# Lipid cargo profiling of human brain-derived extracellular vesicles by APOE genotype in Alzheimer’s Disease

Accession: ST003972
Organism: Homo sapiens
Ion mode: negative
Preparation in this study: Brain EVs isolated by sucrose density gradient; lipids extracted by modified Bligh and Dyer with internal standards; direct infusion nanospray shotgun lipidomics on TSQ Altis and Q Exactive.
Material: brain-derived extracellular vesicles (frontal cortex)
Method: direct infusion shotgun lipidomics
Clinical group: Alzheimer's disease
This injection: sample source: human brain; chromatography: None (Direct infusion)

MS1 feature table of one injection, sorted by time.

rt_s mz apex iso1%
41 852.540 5.5e4 -
41 780.571 5.4e4 -
41 678.401 5.2e4 -
41 845.569 5.0e4 -
41 591.405 4.9e4 -
42 581.330 6.4e4 -
42 793.506 6.3e4 -
42 609.951 6.2e4 -
42 718.395 6.2e4 -
42 688.268 5.9e4 -
42 974.791 5.7e4 -
42 773.573 5.5e4 -
42 870.625 4.4e4 -
42 754.577 6.8e4 -
43 594.380 6.7e4 -
43 851.566 6.5e4 -
43 875.614 6.5e4 -
43 886.512 6.1e4 -
43 810.494 5.2e4 -
43 729.565 5.0e4 -
43 716.416 4.7e4 -
43 863.614 4.4e4 -
43 646.557 7.2e4 -
44 912.490 6.5e4 -
44 620.358 5.7e4 -
44 578.348 5.4e4 -
44 940.833 5.4e4 -
44 648.390 5.1e4 -
44 698.974 4.8e4 -
45 659.949 4.9e4 -
45 732.411 4.5e4 -
47 564.296 7.4e4 -
47 746.513 6.9e4 -
47 780.534 6.7e4 -
47 731.525 5.9e4 -
48 695.416 6.4e4 -
48 843.522 6.2e4 -
48 560.300 5.8e4 -
48 572.501 4.8e4 -
48 643.540 4.7e4 -
48 889.571 4.8e4 -
49 682.509 7.4e4 -
49 858.626 7.4e4 -
49 845.569 7.3e4 -
49 763.528 7.3e4 -
49 815.530 7.0e4 -
49 881.503 6.8e4 -
49 794.605 6.8e4 -
49 860.536 6.7e4 -
49 583.288 6.6e4 -
49 888.527 6.5e4 -
49 752.502 6.4e4 -
49 770.366 6.3e4 -
49 851.641 6.2e4 -
49 622.338 6.0e4 -
49 818.551 5.7e4 -
49 960.938 5.6e4 -
49 599.322 6.3e4 -
49 903.610 6.3e4 -
49 909.642 5.7e4 -
49 618.525 5.7e4 -
50 575.483 7.1e4 -
50 791.543 6.9e4 -
50 883.519 5.9e4 -
50 772.519 5.9e4 -
50 627.534 5.2e4 -
50 899.532 5.0e4 -
51 793.506 7.3e4 -
51 581.330 6.6e4 -
51 808.529 6.2e4 -
51 698.473 6.0e4 -
51 658.574 5.5e4 -
51 914.542 7.4e4 -
51 742.942 6.8e4 -
51 588.332 6.0e4 -
51 727.476 5.3e4 -
52 618.342 5.2e4 -
53 589.499 5.6e4 -
53 740.014 5.1e4 -
53 745.560 6.8e4 -
53 620.358 6.0e4 -
54 594.964 6.6e4 -
54 710.975 5.4e4 -
54 826.942 5.4e4 -
54 752.562 7.3e4 -
54 660.556 6.5e4 -
54 918.546 6.4e4 -
55 686.606 7.0e4 -
55 677.493 6.5e4 -
55 754.578 5.8e4 -
56 746.512 7.5e4 -
56 698.974 6.6e4 -
57 890.604 6.6e4 -
57 875.680 6.3e4 -
57 710.473 6.1e4 -
57 580.364 5.9e4 -
58 643.540 6.5e4 -
58 973.841 5.6e4 -
58 669.461 7.5e4 -
58 851.566 6.5e4 -
58 889.582 6.5e4 -
58 622.337 6.1e4 -
58 780.535 5.2e4 -
58 624.317 5.0e4 -
59 799.535 7.2e4 -
59 727.530 6.4e4 -
59 886.511 5.9e4 -
59 912.569 5.6e4 -
59 678.400 7.1e4 -
60 838.597 7.2e4 -
60 726.483 7.1e4 -
60 930.502 6.1e4 -
60 965.563 7.5e4 -
60 765.529 6.7e4 -
60 860.538 6.0e4 -
60 912.490 5.8e4 -
61 646.557 7.4e4 -
61 810.495 7.3e4 -
61 899.513 5.5e4 -
62 681.526 7.2e4 -
62 798.554 7.1e4 -
62 581.330 6.9e4 -
63 698.473 7.1e4 -
63 763.571 6.9e4 -
63 783.539 5.6e4 -
63 662.369 7.1e4 -
63 752.503 6.7e4 -
63 872.533 6.1e4 -
63 918.545 5.9e4 -
64 870.553 7.2e4 -
64 736.990 7.5e4 -
64 648.354 7.4e4 -
64 564.296 6.6e4 -
64 813.586 6.5e4 -
65 819.539 7.5e4 -
65 674.369 7.2e4 -
65 763.527 7.0e4 -
65 867.524 6.9e4 -
65 845.569 6.8e4 -
65 682.396 6.4e4 -
65 559.288 6.2e4 -
65 875.680 5.9e4 -
65 588.332 5.8e4 -
65 860.596 5.8e4 -
65 602.328 5.7e4 -
65 602.531 5.6e4 -
65 781.523 7.4e4 -
65 677.494 5.1e4 -
67 640.950 5.9e4 -
67 750.938 7.5e4 -
67 577.457 7.4e4 -
67 801.514 6.7e4 -
67 763.571 5.9e4 -
68 956.926 7.4e4 -
68 868.537 7.3e4 -
68 856.933 7.2e4 -
68 986.920 6.2e4 -
68 606.380 6.1e4 -
68 645.914 5.3e4 -
69 793.505 7.0e4 -
69 990.928 6.6e4 -
69 728.907 6.5e4 -
70 620.947 6.0e4 -
70 810.442 5.6e4 -
70 893.434 7.4e4 -
70 861.664 6.0e4 -
70 630.962 5.4e4 -
71 774.940 7.5e4 -
71 780.953 7.2e4 -
71 726.482 7.0e4 -
71 874.935 6.9e4 -
71 657.581 6.7e4 -
71 682.509 6.0e4 -
71 924.933 5.8e4 -
72 631.510 7.2e4 -
72 801.514 6.0e4 -
72 825.582 5.9e4 -
73 877.676 7.1e4 -
73 965.563 5.8e4 -
73 870.516 5.8e4 -
74 580.364 5.5e4 -
74 889.573 4.7e4 -
75 631.546 7.4e4 -
75 656.512 6.7e4 -
75 681.580 6.5e4 -
75 599.322 6.6e4 -
75 727.530 6.1e4 -
76 850.640 7.3e4 -
76 828.506 6.9e4 -
76 918.545 6.6e4 -
76 852.539 6.6e4 -
76 861.664 6.4e4 -
76 626.530 6.7e4 -
76 568.441 6.6e4 -
77 752.562 7.3e4 -
78 819.539 7.4e4 -
78 793.440 5.2e4 -
78 729.565 4.7e4 -
78 838.598 5.7e4 -
79 791.942 7.3e4 -
80 706.396 6.3e4 -
80 827.494 7.2e4 -
80 682.396 6.7e4 -
80 588.332 5.4e4 -
81 827.566 6.8e4 -
81 893.540 6.2e4 -
81 757.504 7.4e4 -
81 604.517 5.0e4 -
82 594.380 7.2e4 -
82 810.495 6.5e4 -
82 973.841 7.2e4 -
82 585.366 6.1e4 -
83 918.545 7.5e4 -
84 843.522 7.3e4 -
84 872.569 6.6e4 -
84 704.380 6.6e4 -
85 875.614 7.5e4 -
86 742.500 7.5e4 -
86 710.624 7.4e4 -
86 664.385 7.1e4 -
86 638.369 7.1e4 -
87 761.555 7.4e4 -
87 717.943 6.6e4 -
87 854.558 7.3e4 -
89 652.385 7.3e4 -
89 805.610 7.2e4 -
89 783.539 6.6e4 -
89 651.390 6.0e4 -
89 873.680 7.1e4 -
91 827.494 7.4e4 -
91 662.369 7.0e4 -
91 931.640 6.0e4 -
92 807.554 7.0e4 -
93 764.561 7.1e4 -
94 604.517 7.4e4 -
94 634.374 6.2e4 -
94 580.364 7.1e4 -
94 783.539 7.0e4 -
94 681.580 5.6e4 -
95 622.337 7.4e4 -
95 868.606 7.3e4 -
95 924.930 6.2e4 -
95 638.369 6.0e4 -
95 739.535 7.0e4 -
95 799.534 7.0e4 -
95 779.545 5.6e4 -
96 686.606 6.7e4 -
97 850.640 5.8e4 -
98 763.527 7.5e4 -
99 965.564 7.4e4 -
100 773.555 7.2e4 -
100 578.276 6.8e4 -
100 668.577 6.6e4 -
100 602.328 7.3e4 -
100 698.473 7.2e4 -
100 596.473 6.8e4 -
100 700.989 6.5e4 -
100 682.509 6.0e4 -
101 627.477 7.4e4 -
101 754.577 7.3e4 -
101 583.289 7.1e4 -
101 727.530 6.9e4 -
101 891.931 6.9e4 -
102 902.548 7.5e4 -
102 850.639 6.9e4 -
102 810.442 6.3e4 -
102 767.940 6.3e4 -
103 664.349 7.0e4 -
104 736.489 7.3e4 -
105 657.581 7.0e4 -
105 718.396 6.9e4 -
105 678.400 6.2e4 -
105 791.542 5.9e4 -
106 626.530 5.7e4 -
106 603.478 6.9e4 -
106 715.510 6.8e4 -
107 867.524 7.5e4 -
107 656.512 6.7e4 -
107 838.598 6.1e4 -
107 588.332 6.5e4 -
108 827.494 7.1e4 -
108 682.509 5.4e4 -
109 736.991 7.3e4 -
109 893.540 7.0e4 -
109 732.411 5.9e4 -
109 653.494 5.3e4 -
109 560.456 7.0e4 -
109 912.569 7.0e4 -
109 660.555 6.2e4 -
109 903.610 6.1e4 -
109 798.554 5.9e4 -
109 830.594 5.7e4 -
109 886.512 5.7e4 -
110 681.580 7.4e4 -
110 745.560 7.4e4 -
110 617.522 7.3e4 -
110 627.478 7.0e4 -
110 819.539 6.8e4 -
110 583.289 6.1e4 -
110 571.499 7.2e4 -
110 763.571 6.6e4 -
110 575.483 6.1e4 -
111 808.529 6.9e4 -
112 763.527 7.0e4 -
113 828.505 7.1e4 -
113 677.494 6.2e4 -
113 678.400 6.3e4 -
113 602.328 5.8e4 -
113 682.509 5.7e4 -
114 705.437 6.0e4 -
114 870.551 6.0e4 -
115 868.954 6.1e4 -
116 736.489 6.2e4 -
116 727.530 5.7e4 -
116 690.947 7.2e4 -
116 746.511 6.9e4 -
116 741.474 6.0e4 -
116 870.625 5.4e4 -
117 889.570 4.9e4 -
117 638.369 7.1e4 -
117 899.513 6.8e4 -
117 808.529 6.6e4 -
117 858.930 6.4e4 -
117 688.384 5.3e4 -
118 813.586 7.3e4 -
118 682.396 6.7e4 -
118 943.807 6.5e4 -
118 872.531 6.2e4 -
118 726.482 5.9e4 -
118 918.545 7.2e4 -
118 793.506 7.0e4 -
118 773.555 6.8e4 -
118 848.511 6.7e4 -
118 678.400 6.3e4 -
118 782.569 4.9e4 -
119 745.560 7.1e4 -
119 761.555 4.7e4 -
119 594.380 7.0e4 -
119 700.990 6.7e4 -
120 652.384 7.1e4 -
120 870.553 7.1e4 -
120 674.369 6.8e4 -
120 810.496 6.8e4 -
120 564.295 6.4e4 -
120 827.523 5.4e4 -
121 718.396 7.2e4 -
122 838.597 7.5e4 -
122 910.941 5.7e4 -
122 870.516 7.0e4 -
122 827.565 6.5e4 -
122 810.948 5.8e4 -
123 587.309 6.9e4 -
123 797.568 6.7e4 -
123 830.519 6.6e4 -
123 729.565 5.1e4 -
123 742.500 5.0e4 -
123 780.571 7.3e4 -
123 671.467 7.2e4 -
123 705.437 6.6e4 -
125 559.288 7.2e4 -
125 912.490 6.9e4 -
125 674.369 5.5e4 -
125 636.390 5.9e4 -
125 624.955 5.5e4 -
125 715.509 5.4e4 -
125 604.363 4.9e4 -
126 682.396 5.6e4 -
126 669.460 4.9e4 -
127 827.495 5.8e4 -
127 940.832 5.1e4 -
128 851.566 7.4e4 -
128 736.990 6.9e4 -
128 845.613 6.7e4 -
128 726.482 5.7e4 -
129 842.630 7.5e4 -
129 845.569 6.8e4 -
129 741.473 6.3e4 -
129 580.364 5.7e4 -
129 770.366 5.3e4 -
129 988.847 7.1e4 -
129 669.298 6.2e4 -
130 889.581 6.2e4 -
130 752.503 5.7e4 -
130 745.524 5.4e4 -
130 652.481 5.1e4 -
130 648.354 6.8e4 -
130 899.533 6.8e4 -
130 830.557 6.8e4 -
130 868.537 6.7e4 -
130 763.527 5.5e4 -
131 870.626 6.0e4 -
131 692.416 4.8e4 -
131 638.369 6.9e4 -
132 836.947 6.9e4 -
133 726.483 6.4e4 -
133 765.529 6.0e4 -
133 931.640 5.7e4 -
133 740.014 7.1e4 -
133 805.524 7.0e4 -
133 965.563 6.7e4 -
